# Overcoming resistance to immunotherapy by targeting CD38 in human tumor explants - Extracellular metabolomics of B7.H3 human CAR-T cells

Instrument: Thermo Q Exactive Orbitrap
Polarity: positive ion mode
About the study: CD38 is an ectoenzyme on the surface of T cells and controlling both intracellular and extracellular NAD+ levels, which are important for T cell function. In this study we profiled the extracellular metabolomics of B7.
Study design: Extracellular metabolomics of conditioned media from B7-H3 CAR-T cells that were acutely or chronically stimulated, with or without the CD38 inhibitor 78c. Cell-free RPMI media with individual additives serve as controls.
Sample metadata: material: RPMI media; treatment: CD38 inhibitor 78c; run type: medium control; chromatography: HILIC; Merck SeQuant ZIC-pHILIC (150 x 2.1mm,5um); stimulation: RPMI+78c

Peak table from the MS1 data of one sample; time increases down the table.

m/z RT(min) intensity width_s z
383.084 10.28 7.0e5 10 -
361.102 10.28 6.6e5 10 -
339.121 10.28 6.3e5 15 -
244.048 10.28 6.0e5 17 -
258.109 10.28 5.6e5 16 -
109.101 10.28 5.0e5 78 -
341.095 10.28 4.8e5 13 -
173.092 10.28 3.8e5 17 -
175.083 10.29 1.3e6 12 -
314.075 10.29 6.9e5 9 -
192.068 10.29 6.6e5 17 -
279.154 10.29 6.3e5 15 -
190.119 10.29 5.5e5 13 -
348.022 10.29 4.5e5 22 -
912.601 10.29 4.4e5 9 -
343.161 10.29 3.8e5 9 -
167.068 10.31 9.0e5 22 -
269.048 10.31 8.0e5 18 -
289.139 10.31 5.4e5 36 -
248.124 10.33 1.9e6 23 -
332.109 10.33 9.4e5 17 -
247.129 10.35 5.9e5 12 -
166.128 10.35 5.6e5 20 -
206.114 10.35 4.9e5 18 -
259.092 10.35 3.9e5 15 -
302.098 10.37 1.6e6 17 1
360.150 10.37 1.6e6 21 1
318.129 10.37 8.9e5 6 -
294.130 10.37 6.7e5 27 -
380.095 10.37 6.4e5 13 -
320.034 10.37 6.2e5 16 -
263.087 10.37 5.7e5 16 -
273.108 10.37 4.8e5 7 -
298.053 10.39 2.8e6 18 1
262.038 10.39 1.8e6 14 -
166.079 10.39 1.2e6 13 -
320.109 10.39 1.2e6 13 -
305.146 10.39 9.7e5 21 -
74.097 10.39 7.4e5 107 -
316.125 10.39 6.2e5 14 -
166.081 10.39 5.2e5 16 -
241.155 10.39 3.3e5 66 -
170.056 10.41 4.9e5 10 -
188.067 10.41 4.1e5 10 -
191.066 10.45 1.3e6 14 -
303.082 10.45 1.2e6 10 -
76.076 10.45 1.0e6 20 -
228.196 10.45 9.9e5 144 -
173.056 10.45 4.6e5 18 -
174.998 10.45 3.3e5 13 -
291.119 10.47 9.8e5 5 -
295.114 10.47 9.1e5 13 -
289.151 10.47 6.5e5 14 -
324.129 10.47 6.2e5 8 -
255.009 10.47 4.5e5 13 -
236.077 10.47 4.4e5 13 -
790.525 10.47 4.1e5 3 -
328.124 10.47 4.1e5 13 -
271.115 10.47 3.6e5 13 -
292.114 10.47 3.3e5 22 -
187.144 10.47 3.2e5 77 -
317.146 10.49 1.6e6 16 1
210.061 10.49 9.4e5 16 -
258.061 10.49 5.2e5 13 -
254.087 10.49 5.1e5 12 -
303.130 10.49 3.9e5 13 -
275.087 10.51 2.4e6 15 -
268.103 10.51 4.5e5 23 -
338.119 10.53 1.6e6 21 -
228.061 10.53 5.0e5 8 -
212.056 10.53 4.9e5 17 -
300.645 10.55 2.8e6 61 -
231.098 10.55 2.8e6 13 1
172.133 10.55 2.8e6 131 1
215.114 10.55 2.7e6 12 1
184.108 10.55 2.4e6 64 -
190.108 10.55 1.5e6 73 -
172.108 10.55 1.4e6 16 -
284.995 10.55 1.2e6 9 -
149.023 10.55 9.9e5 140 -
74.024 10.55 9.4e5 6 -
327.140 10.55 7.6e5 17 -
194.118 10.55 7.4e5 131 -
241.129 10.55 6.7e5 10 -
168.138 10.55 6.3e5 117 -
146.980 10.55 5.6e5 96 -
307.161 10.55 5.5e5 17 -
202.180 10.55 5.4e5 143 -
240.928 10.55 4.7e5 7 -
170.118 10.55 4.7e5 44 -
214.083 10.55 3.9e5 21 -
261.120 10.55 3.5e5 12 -
137.071 10.55 3.4e5 70 -
271.027 10.55 3.3e5 9 -
303.177 10.55 3.3e5 9 -
301.150 10.55 3.2e5 7 -
164.128 10.55 3.2e5 14 -
320.181 10.55 3.2e5 8 -
232.140 10.56 1.4e6 7 -
241.015 10.56 7.9e5 9 -
153.999 10.56 6.9e5 10 -
304.027 10.56 6.2e5 9 -
166.086 10.56 5.0e5 95 -
120.011 10.58 1.7e6 10 -
195.026 10.58 1.1e6 9 -
481.055 10.58 1.0e6 8 -
525.020 10.58 5.0e5 6 -
371.058 10.58 4.4e5 6 -
151.984 10.60 2.6e6 10 -
122.027 10.60 1.7e6 22 -
318.202 10.60 1.4e6 9 1
285.021 10.60 9.6e5 12 -
245.022 10.60 6.7e5 9 -
177.999 10.60 6.5e5 12 -
251.041 10.60 5.7e5 9 -
248.042 10.60 4.6e5 8 -
224.004 10.60 4.0e5 9 -
196.010 10.60 3.9e5 10 -
236.096 10.60 3.6e5 8 -
319.161 10.62 1.4e6 8 -
74.024 10.62 1.2e6 7 -
257.124 10.62 6.4e5 10 -
912.665 10.62 5.0e5 6 -
278.087 10.64 2.8e6 14 1
296.098 10.64 2.6e6 14 1
293.098 10.64 2.6e6 8 1
351.103 10.64 8.9e5 7 -
127.050 10.64 5.3e5 27 -
206.066 10.64 5.1e5 13 -
192.050 10.66 7.2e5 23 -
331.125 10.66 7.0e5 9 -
337.088 10.66 6.9e5 35 -
164.055 10.66 4.5e5 7 -
262.103 10.68 8.4e5 12 -
656.885 10.70 9.2e5 8 -
201.051 10.70 7.5e5 9 1
203.007 10.70 6.1e5 28 -
112.039 10.72 5.1e5 15 -
350.119 10.74 6.1e5 15 -
414.884 10.76 1.3e6 10 1
98.984 10.76 1.3e6 10 -
256.928 10.76 1.1e6 13 -
357.934 10.76 6.9e5 12 -
276.155 10.76 5.1e5 15 -
403.084 10.76 4.7e5 15 -
620.800 10.76 3.3e5 12 -
336.894 10.78 2.6e6 12 1
400.901 10.78 1.4e6 10 -
433.887 10.78 1.2e6 12 -
140.011 10.78 4.9e5 9 -
556.794 10.78 3.3e5 13 -
438.843 10.80 1.9e6 14 1
174.040 10.80 7.6e5 13 -
176.962 10.80 7.5e5 23 -
399.904 10.80 3.5e5 12 -
207.061 10.81 8.8e5 23 -
145.061 10.83 6.4e5 13 -
148.043 10.83 4.3e5 23 -
257.077 10.83 3.8e5 17 -
143.045 10.85 2.0e6 12 1
280.066 10.85 1.0e6 12 -
244.045 10.85 6.6e5 21 -
540.835 10.85 4.9e5 17 -
358.876 10.85 3.5e5 21 -
460.825 10.85 3.4e5 15 -
335.074 10.85 3.4e5 9 -
208.045 10.87 3.6e5 10 -
223.075 10.89 1.0e6 10 -
365.083 10.91 3.5e6 12 1
198.097 10.91 4.9e5 13 -
150.055 10.91 3.2e5 19 -
339.103 10.93 2.6e6 15 1
203.053 10.93 8.9e5 8 -
295.150 10.93 6.9e5 15 -
142.948 10.93 6.2e5 27 -
369.054 10.93 4.9e5 8 -
302.146 10.93 4.8e5 12 -
495.220 10.93 4.6e5 10 -
233.113 10.93 3.9e5 10 -
423.104 10.93 3.4e5 17 -
239.139 10.95 2.0e6 238 -
263.124 10.95 1.9e6 15 -
279.082 10.95 1.3e6 9 -
319.077 10.95 5.8e5 8 -
248.113 10.95 4.8e5 10 -
194.085 10.97 7.4e5 29 -
353.119 10.99 1.9e6 10 1
245.077 10.99 1.1e6 8 -
288.083 10.99 6.4e5 10 -
346.088 10.99 5.7e5 9 -
958.401 10.99 3.7e5 12 2
279.159 10.99 3.3e5 56 -
274.103 10.99 3.3e5 9 -
471.219 11.01 2.5e6 14 1
318.093 11.01 2.2e6 9 1
340.087 11.01 2.0e6 8 -
525.222 11.01 1.0e6 7 1
317.145 11.01 8.1e5 18 -
230.114 11.01 7.1e5 14 -
257.124 11.01 5.3e5 15 -
293.145 11.01 5.1e5 12 -
149.071 11.01 4.8e5 146 -
291.083 11.01 4.1e5 9 -
339.140 11.01 4.1e5 10 -
176.103 11.01 4.0e5 36 -
521.112 11.03 1.1e6 12 -
261.072 11.03 9.4e5 17 -
301.150 11.05 6.3e5 15 -
845.438 11.05 4.0e5 13 -
519.124 11.07 1.7e6 12 -
457.131 11.07 1.4e6 14 1
275.171 11.07 4.8e5 13 -
393.151 11.07 3.7e5 7 -
341.164 11.08 2.1e6 12 2
363.168 11.08 2.0e6 14 1
548.261 11.08 2.0e6 10 1
260.113 11.08 7.9e5 14 -
198.113 11.08 4.9e5 27 -
340.666 11.08 4.8e5 8 -
187.119 11.08 4.1e5 13 -
518.127 11.08 4.0e5 10 -
440.149 11.10 2.6e6 13 -
175.119 11.10 2.5e6 17 -
359.153 11.10 2.2e6 14 1
257.161 11.10 9.6e5 14 -
217.130 11.10 8.4e5 24 -
203.114 11.10 8.4e5 13 -
245.124 11.10 6.6e5 15 -
84.292 11.10 6.4e5 14 -
309.109 11.10 6.1e5 13 -
351.150 11.10 5.4e5 16 -
333.140 11.10 4.9e5 17 -
345.156 11.10 4.0e5 10 -
202.124 11.10 4.0e5 12 -
375.127 11.10 3.5e5 9 -
673.334 11.10 3.4e5 6 -
247.104 11.12 1.8e6 13 -
415.149 11.12 1.0e6 12 -
70.065 11.12 5.1e5 27 -
291.166 11.12 4.8e5 12 -
362.172 11.12 4.3e5 15 -
337.002 11.14 7.2e5 15 -
353.167 11.14 7.1e5 14 -
262.071 11.14 5.2e5 14 -
170.093 11.14 4.8e5 33 -
522.203 11.14 3.4e5 18 -
265.103 11.16 5.8e5 49 -
111.044 11.16 5.7e5 20 -
199.108 11.16 4.9e5 33 -
265.112 11.16 3.8e5 31 -
553.180 11.18 7.1e5 9 -
305.146 11.18 6.4e5 24 -
379.183 11.18 4.6e5 12 -
130.123 11.18 3.6e5 14 -
274.056 11.20 1.7e6 9 1
314.108 11.20 1.4e6 9 -
206.114 11.20 6.9e5 14 -
231.061 11.20 5.2e5 12 -
260.088 11.20 4.1e5 9 -
346.161 11.20 4.0e5 23 -
130.086 11.22 9.9e5 15 -
364.098 11.22 6.9e5 20 -
278.087 11.22 5.1e5 9 -
284.197 11.22 3.3e5 22 -
315.152 11.24 3.0e6 13 1
112.087 11.24 2.7e6 14 -
104.071 11.24 2.6e6 35 -
323.156 11.24 1.6e6 13 1
331.147 11.24 4.7e5 13 -
167.074 11.24 3.9e5 20 -
210.061 11.26 3.1e6 9 1
130.098 11.26 2.2e6 13 -
362.069 11.26 4.8e5 16 -
291.082 11.26 4.7e5 12 -
231.011 11.26 4.0e5 28 -
292.113 11.26 3.4e5 22 -
291.130 11.28 5.1e5 12 -
203.142 11.28 4.7e5 15 -
252.993 11.30 8.9e5 24 -
369.101 11.30 4.4e5 12 -
419.079 11.30 3.5e5 10 -
172.108 11.31 6.0e5 15 -
181.008 11.31 5.4e5 38 -
158.129 11.31 4.3e5 15 -
282.097 11.31 3.9e5 10 -
138.055 11.33 2.1e6 12 1
300.108 11.33 1.7e6 12 1
365.082 11.33 1.2e6 16 1
204.148 11.33 1.0e6 15 -
120.045 11.33 3.8e5 13 -
234.122 11.33 3.8e5 12 -
207.061 11.33 3.4e5 17 -
299.037 11.41 6.8e5 10 -
417.063 11.41 5.0e5 10 -
258.061 11.43 8.5e5 12 1
221.150 11.43 5.2e5 13 -
427.095 11.47 1.4e6 12 1
247.056 11.49 8.3e5 12 -
236.124 11.49 6.6e5 24 -
452.081 11.49 4.6e5 12 -
434.106 11.51 6.7e5 12 -
329.047 11.51 5.1e5 12 -
145.061 11.53 9.2e5 20 -
381.065 11.57 6.5e5 11 -
295.094 11.59 2.1e6 12 1
464.129 11.59 1.2e6 12 1
411.111 11.59 3.7e5 13 -
178.091 11.61 5.5e5 21 -
240.146 11.61 4.8e5 30 -
157.080 11.61 3.6e5 57 -
229.046 11.61 3.2e5 25 -
234.077 11.62 6.1e5 58 -
276.155 11.66 5.6e5 12 -
346.088 11.68 5.3e5 15 -
192.050 11.74 6.8e5 11 -
293.102 11.74 4.6e5 15 1
173.103 11.76 1.0e6 12 1
291.155 11.76 7.3e5 26 1
273.145 11.76 5.2e5 26 1
262.139 11.76 3.5e5 11 -
331.148 11.80 5.2e5 24 1
364.099 11.86 3.2e6 14 1
386.081 11.86 4.8e5 12 -
201.984 11.88 9.4e5 13 -
238.038 11.88 5.0e5 11 -
369.054 11.88 4.2e5 11 1
347.072 11.90 1.6e6 12 1
619.167 11.96 2.3e6 13 1
307.077 11.96 1.4e6 13 1
147.113 11.96 7.4e5 20 1
123.040 12.00 2.4e6 40 1
195.025 12.00 1.0e6 9 -
141.051 12.00 4.4e5 20 -
164.067 12.02 1.2e6 39 1
142.939 12.12 8.5e5 21 -
262.888 12.12 5.9e5 8 -
274.092 12.20 1.5e6 33 1
657.235 12.20 8.6e5 43 1
201.040 12.20 8.4e5 14 1
292.103 12.20 7.8e5 32 1
133.028 12.22 4.9e5 9 -
137.983 12.22 4.8e5 13 -
248.022 12.22 3.6e5 9 -
353.998 12.26 4.1e5 11 1
297.057 12.27 7.4e5 15 1
256.030 12.27 6.7e5 15 1
215.016 12.33 9.9e5 9 1
117.074 12.43 3.1e6 6 1
191.139 12.45 1.0e6 13 1
70.065 12.47 2.5e6 7 1
315.152 12.49 1.6e6 15 1
344.185 12.49 3.9e5 13 -
265.187 12.49 3.2e5 11 -
177.061 12.51 1.0e6 13 -
155.079 12.51 7.9e5 15 1
163.108 12.51 6.2e5 19 -
177.087 12.51 4.4e5 18 -
134.094 12.55 4.6e5 16 -
100.087 12.57 1.1e6 15 -
133.092 12.57 4.9e5 13 -
116.066 12.57 4.7e5 12 -
319.077 12.59 3.8e5 13 -
100.087 12.65 1.5e6 28 -
189.135 12.65 1.2e6 21 1
240.146 12.65 3.9e5 35 -
130.086 12.80 2.9e6 15 1
144.102 12.80 5.2e5 19 -
289.151 12.80 3.4e5 30 -
203.103 12.82 3.6e5 47 -
142.948 12.86 3.5e5 51 -
251.124 12.90 6.8e5 21 1
203.150 12.94 7.4e5 18 1
309.079 12.96 5.2e5 13 -
319.161 13.06 1.5e6 30 1
130.086 13.20 2.1e6 5 -
165.088 13.22 4.0e5 77 -
261.121 13.22 3.3e5 56 -
145.061 13.24 1.9e6 18 -
104.071 13.24 1.6e6 71 -
290.123 13.24 8.8e5 87 -
234.077 13.24 7.7e5 79 -
128.954 13.24 4.5e5 47 -
272.113 13.26 4.0e5 82 -
487.214 13.30 7.5e5 14 1
338.175 13.30 3.2e5 67 -
325.160 13.32 1.0e6 15 1
189.135 13.32 8.1e5 16 -
110.071 13.32 4.9e5 72 -
109.101 13.32 3.5e5 87 -
168.139 13.34 3.7e5 95 -
144.982 13.34 3.7e5 92 -
246.181 13.36 2.5e6 16 -
337.172 13.38 2.7e6 80 -
130.105 13.38 3.5e5 6 -
845.562 13.42 4.6e5 5 -
247.185 13.42 3.8e5 16 -
130.079 13.44 4.8e5 12 -
130.047 13.46 3.8e5 12 -
912.733 13.46 3.8e5 7 -
102.091 13.46 3.2e5 20 -
